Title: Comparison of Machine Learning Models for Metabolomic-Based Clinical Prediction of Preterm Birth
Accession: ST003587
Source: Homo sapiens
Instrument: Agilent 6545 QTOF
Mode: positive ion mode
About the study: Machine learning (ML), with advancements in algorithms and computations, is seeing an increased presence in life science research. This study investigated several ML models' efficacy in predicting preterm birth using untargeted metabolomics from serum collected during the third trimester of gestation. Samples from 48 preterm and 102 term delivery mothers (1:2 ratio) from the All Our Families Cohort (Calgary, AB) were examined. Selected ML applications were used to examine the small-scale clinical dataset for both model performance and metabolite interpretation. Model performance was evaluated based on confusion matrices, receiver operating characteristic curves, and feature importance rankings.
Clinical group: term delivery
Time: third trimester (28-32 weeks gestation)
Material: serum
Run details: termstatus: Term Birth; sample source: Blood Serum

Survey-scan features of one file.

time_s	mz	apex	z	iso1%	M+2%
317	123.056	1.3e3	-	-	-
318	295.150	2.3e3	-	-	-
318	386.240	7.8e2	-	-	-
318	321.129	2.6e3	1	20	-
318	383.202	1.9e3	1	25	-
318	227.089	1.9e3	-	-	-
318	223.072	1.3e3	-	-	-
319	353.119	2.9e3	1	15	-
319	389.179	1.1e3	-	-	-
319	337.124	1.0e3	-	-	-
319	597.343	2.2e3	1	26	-
319	239.127	2.0e3	-	-	-
320	287.125	8.5e2	-	-	-
320	327.140	3.0e3	1	13	-
321	449.234	1.8e3	1	41	-
321	267.156	5.2e3	1	13	-
321	223.094	3.6e3	-	-	-
321	186.148	1.7e3	-	-	-
321	231.023	9.1e2	-	-	-
322	245.114	2.8e3	1	17	-
322	265.104	1.2e3	-	-	-
322	167.106	9.6e2	-	-	-
322	221.114	5.1e3	1	12	-
322	171.049	8.8e2	-	-	-
323	167.038	9.4e2	-	-	-
324	215.065	4.4e3	-	-	-
324	447.218	7.2e2	-	-	-
324	209.048	1.9e3	-	-	-
324	641.369	1.1e3	-	-	-
324	332.178	9.2e2	-	-	-
324	240.193	6.8e2	-	-	-
325	277.140	1.1e3	-	-	-
325	223.130	4.2e3	1	15	-
325	219.098	3.3e3	1	15	-
325	153.090	2.2e3	-	-	-
325	125.541	2.1e3	-	-	-
325	197.116	1.1e3	-	-	-
325	305.134	1.1e3	-	-	-
326	213.120	7.0e2	-	-	-
326	194.087	3.6e3	-	-	-
326	197.078	2.0e3	-	-	-
326	649.714	7.4e2	-	-	-
326	127.538	6.8e2	-	-	-
326	619.750	5.4e3	2	66	-
326	630.740	2.8e3	2	61	-
326	331.171	1.1e3	-	-	-
326	272.162	7.9e2	-	-	-
327	237.109	3.8e3	1	15	-
327	369.150	3.0e3	1	18	-
327	641.731	8.9e2	2	65	-
327	413.176	7.1e2	-	-	-
328	209.115	3.7e3	1	16	-
328	163.133	3.2e3	-	-	-
328	493.259	1.1e3	-	-	-
328	221.078	1.8e3	-	-	-
328	355.135	1.4e3	-	-	-
328	283.114	1.3e3	-	-	-
329	359.007	1.1e3	-	-	-
329	241.104	2.6e3	-	-	-
329	279.119	1.7e3	1	23	-
329	313.125	9.5e2	-	-	-
329	241.203	3.6e3	2	26	-
329	223.169	1.9e3	1	20	-
329	312.177	1.8e3	-	-	-
330	123.080	3.3e3	1	10	-
330	213.049	1.3e3	-	-	-
330	354.192	9.6e2	-	-	-
330	287.146	7.7e2	-	-	-
330	391.033	7.3e2	-	-	-
331	291.179	7.6e2	-	-	-
331	273.169	5.0e3	1	14	-
331	227.059	3.3e3	1	12	-
331	171.101	2.2e3	-	-	-
331	125.096	1.3e3	-	-	-
331	139.006	1.2e3	-	-	-
331	235.094	1.1e3	-	-	-
331	180.033	8.2e2	-	-	-
331	134.546	3.9e3	-	-	-
331	233.076	2.7e3	-	-	-
331	309.166	2.0e3	1	18	-
331	208.085	1.6e3	-	-	-
331	415.162	8.9e2	-	-	-
331	283.049	6.7e2	-	-	-
332	211.094	4.6e3	1	10	-
332	268.085	9.1e2	-	-	-
332	165.067	8.3e2	-	-	-
332	309.130	5.0e3	1	13	-
333	567.333	4.0e3	1	22	-
333	215.127	2.1e3	1	19	-
333	321.129	1.3e3	-	-	-
333	277.102	1.2e3	-	-	-
333	233.137	1.2e3	-	-	-
333	345.187	1.4e3	-	-	-
333	156.560	1.1e3	-	-	-
334	376.204	9.9e2	2	26	-
334	271.151	4.4e3	-	-	-
334	154.122	4.1e3	1	10	-
334	291.119	9.3e2	-	-	-
334	216.195	7.7e2	-	-	-
334	375.197	1.2e3	-	-	-
